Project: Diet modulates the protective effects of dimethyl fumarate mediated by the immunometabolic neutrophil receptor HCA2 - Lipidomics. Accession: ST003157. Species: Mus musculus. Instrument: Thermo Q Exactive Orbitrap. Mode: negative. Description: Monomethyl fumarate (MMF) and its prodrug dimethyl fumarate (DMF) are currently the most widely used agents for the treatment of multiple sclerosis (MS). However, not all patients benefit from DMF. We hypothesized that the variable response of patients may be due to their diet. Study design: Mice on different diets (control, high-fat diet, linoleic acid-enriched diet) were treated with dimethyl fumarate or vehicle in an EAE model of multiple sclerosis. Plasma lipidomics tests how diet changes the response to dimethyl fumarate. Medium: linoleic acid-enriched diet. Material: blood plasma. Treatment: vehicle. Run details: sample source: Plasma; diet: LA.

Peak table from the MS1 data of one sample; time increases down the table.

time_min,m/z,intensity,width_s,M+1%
15.88,875.659,1.0e5,31,46
15.88,798.596,1.0e5,16,-
15.88,698.633,8.5e4,10,-
15.88,942.586,6.0e4,12,-
15.88,952.591,5.0e4,10,-
15.91,728.645,4.2e5,14,50
15.91,790.600,2.2e5,19,41
15.91,752.604,1.6e5,10,49
15.91,800.517,1.1e5,10,-
15.91,802.515,8.4e4,10,-
15.91,766.556,6.5e4,10,-
15.91,938.690,6.3e4,20,-
15.96,780.594,8.0e5,13,48
15.96,958.684,6.6e5,13,55
15.96,877.704,6.0e5,13,59
15.96,880.668,3.5e5,13,52
15.96,1026.673,2.4e5,13,51
15.96,932.795,1.9e5,14,77
15.96,848.580,1.8e5,13,54
15.96,946.693,1.6e5,16,50
15.96,907.687,1.4e5,13,-
15.96,945.690,1.4e5,13,-
15.96,1094.664,1.2e5,13,40
15.96,900.671,9.7e4,19,-
15.96,692.622,9.7e4,22,59
15.96,1013.681,8.0e4,13,77
15.96,1406.566,7.6e4,18,-
15.96,916.569,6.8e4,11,-
15.96,817.680,6.1e4,13,-
15.96,1081.667,5.9e4,11,-
15.96,1583.508,4.2e4,21,-
16.01,1185.616,9.4e5,18,60
16.01,868.691,6.3e5,13,54
16.01,1253.602,6.3e5,18,61
16.01,652.590,4.8e5,17,46
16.01,1321.590,4.8e5,18,60
16.01,1389.577,3.6e5,18,57
16.01,830.674,3.5e5,12,-
16.01,606.584,3.1e5,15,40
16.01,822.686,2.4e5,10,45
16.01,1646.353,2.3e5,12,94
16.01,1714.341,2.3e5,12,108
16.01,1131.643,2.2e5,17,47
16.01,1039.612,2.0e5,18,53
16.01,1199.631,2.0e5,18,66
16.01,971.624,1.9e5,17,54
16.01,1063.655,1.9e5,17,-
16.01,1782.327,1.8e5,13,132
16.01,1850.313,1.8e5,13,117
16.01,896.678,1.8e5,21,-
16.01,784.670,1.7e5,12,-
16.01,862.670,1.6e5,25,-
16.01,889.708,1.5e5,25,-
16.01,1175.586,1.5e5,21,48
16.01,1918.301,1.5e5,13,120
16.01,1107.600,1.4e5,18,78
16.01,1134.616,1.3e5,18,50
16.01,930.655,1.3e5,17,45
16.01,998.644,1.3e5,17,44
16.01,1403.593,1.3e5,18,64
16.01,1243.575,1.3e5,21,63
16.01,1986.286,1.2e5,13,128
16.01,1066.627,1.2e5,18,62
16.01,2054.272,1.2e5,13,108
16.01,669.581,1.1e5,25,-
16.01,1202.604,1.1e5,17,55
16.01,1311.560,1.1e5,21,59
16.01,1270.588,9.5e4,23,65
16.01,2122.261,9.3e4,13,96
16.01,1593.538,9.3e4,23,-
16.01,1162.654,9.3e4,13,-
16.01,642.562,9.2e4,17,-
16.01,2190.241,9.2e4,9,76
16.01,1336.609,9.1e4,18,-
16.01,1093.667,9.0e4,15,-
16.01,837.649,8.6e4,23,47
16.01,1025.679,8.3e4,15,-
16.01,1338.578,8.1e4,18,63
16.01,1447.536,7.5e4,23,66
16.01,1229.641,7.2e4,15,79
16.01,1179.597,6.4e4,15,-
16.01,1433.606,6.3e4,10,66
16.01,1111.608,6.0e4,15,-
16.01,794.607,5.7e4,17,-
16.01,846.766,5.6e4,15,-
16.01,1263.560,5.6e4,12,-
16.01,1297.627,5.5e4,18,91
16.01,1195.569,5.4e4,12,-
16.01,1043.624,5.3e4,14,-
16.01,975.635,5.3e4,13,-
16.01,728.561,4.7e4,10,-
16.01,1474.549,4.5e4,17,78
16.01,1315.569,4.2e4,17,-
16.01,1393.564,4.0e4,17,-
16.07,1457.565,2.3e5,21,65
16.07,1525.553,2.1e5,18,51
16.07,903.638,2.0e5,17,55
16.07,744.558,1.5e5,15,-
16.07,1471.581,1.2e5,21,-
16.07,936.676,9.1e4,12,74
16.07,1379.546,9.0e4,21,57
16.07,962.727,8.6e4,9,-
16.07,708.617,7.6e4,22,-
16.07,1161.654,7.3e4,15,-
16.07,1661.530,7.1e4,17,61
16.07,1365.614,6.8e4,18,56
16.07,1515.524,5.6e4,26,87
16.07,1247.583,4.2e4,19,-
16.07,867.631,4.2e4,23,-
16.07,929.689,4.2e4,15,-
16.07,1461.553,4.0e4,15,-
16.07,1542.539,4.0e4,23,-
16.10,874.658,2.2e5,31,-
16.10,714.627,1.3e5,11,-
16.10,694.637,1.3e5,18,62
16.10,871.663,1.0e5,15,-
16.10,541.464,7.2e4,23,-
16.10,740.644,6.5e4,13,-
16.10,1180.798,5.4e4,7,-
16.13,668.622,2.6e5,15,44
16.13,920.676,6.3e4,29,-
16.13,1594.544,6.0e4,21,-
16.16,921.680,6.1e4,10,-
16.16,1111.719,5.2e4,15,75
16.19,808.625,6.3e5,13,57
16.19,876.616,1.3e5,13,53
16.19,958.576,1.2e5,9,-
16.19,944.604,6.8e4,19,74
16.19,1712.339,6.1e4,9,-
16.19,1080.574,4.4e4,8,-
16.23,886.701,8.8e5,12,58
16.23,978.651,7.5e5,12,57
16.23,856.691,3.3e5,12,-
16.23,1046.638,2.5e5,12,64
16.23,924.675,2.0e5,15,-
16.23,956.652,1.5e5,9,64
16.23,924.616,1.3e5,12,-
16.23,926.613,1.1e5,12,-
16.23,896.597,8.8e4,9,-
16.23,919.698,8.7e4,9,-
16.23,1643.354,8.3e4,9,83
16.23,954.689,7.9e4,12,-
16.23,774.618,7.5e4,18,53
16.23,964.582,5.7e4,9,-
16.23,730.578,4.7e4,29,-
16.23,884.683,4.6e4,9,-
16.23,879.597,4.6e4,11,-
16.23,770.573,4.3e4,22,-
16.23,1078.571,4.2e4,16,-
16.26,942.689,8.1e5,11,57
16.26,864.673,6.1e5,11,41
16.26,678.606,3.9e5,11,38
16.26,1090.853,3.8e5,12,66
16.26,850.597,3.4e5,15,52
16.26,1010.677,2.6e5,11,50
16.26,632.600,2.2e5,12,43
16.26,986.573,1.7e5,15,49
16.26,918.585,1.7e5,15,60
16.26,1114.625,1.7e5,12,61
16.26,960.562,1.6e5,15,-
16.26,693.548,1.5e5,8,-
16.26,900.634,1.5e5,12,-
16.26,892.694,1.4e5,14,-
16.26,1054.561,1.3e5,14,45
16.26,918.727,1.2e5,8,-
16.26,1122.548,1.1e5,14,-
16.26,956.710,1.1e5,14,54
16.26,992.662,1.0e5,12,-
16.26,634.616,1.0e5,15,50
16.26,1182.612,9.9e4,9,63
16.26,1056.743,8.8e4,14,85
16.26,1078.668,8.4e4,14,-
16.26,1190.536,8.3e4,14,-
16.26,1137.739,8.3e4,25,80
16.26,695.596,7.3e4,16,-
16.26,1258.522,5.3e4,15,-
16.26,902.633,5.2e4,25,-
16.26,904.877,3.9e4,25,-
16.32,520.912,8.1e5,17,8
16.32,361.164,6.9e5,14,19
16.32,452.924,3.8e5,14,-
16.32,602.915,3.7e5,17,15
16.32,534.928,3.3e5,14,-
16.32,824.581,2.9e5,14,53
16.32,670.903,2.4e5,17,-
16.32,378.155,1.9e5,14,-
16.32,293.176,1.7e5,18,-
16.32,384.936,1.5e5,14,-
16.32,466.940,1.3e5,14,-
16.32,892.568,1.3e5,14,45
16.32,1028.545,1.1e5,14,50
16.32,564.938,1.0e5,17,-
16.32,632.927,9.0e4,19,-
16.32,537.902,8.6e4,17,-
16.32,1096.532,8.5e4,11,-
16.32,582.883,8.3e4,14,-
16.32,496.950,7.2e4,25,-
16.32,1164.518,6.8e4,11,-
16.32,598.855,6.8e4,22,-
16.32,698.874,6.6e4,26,-
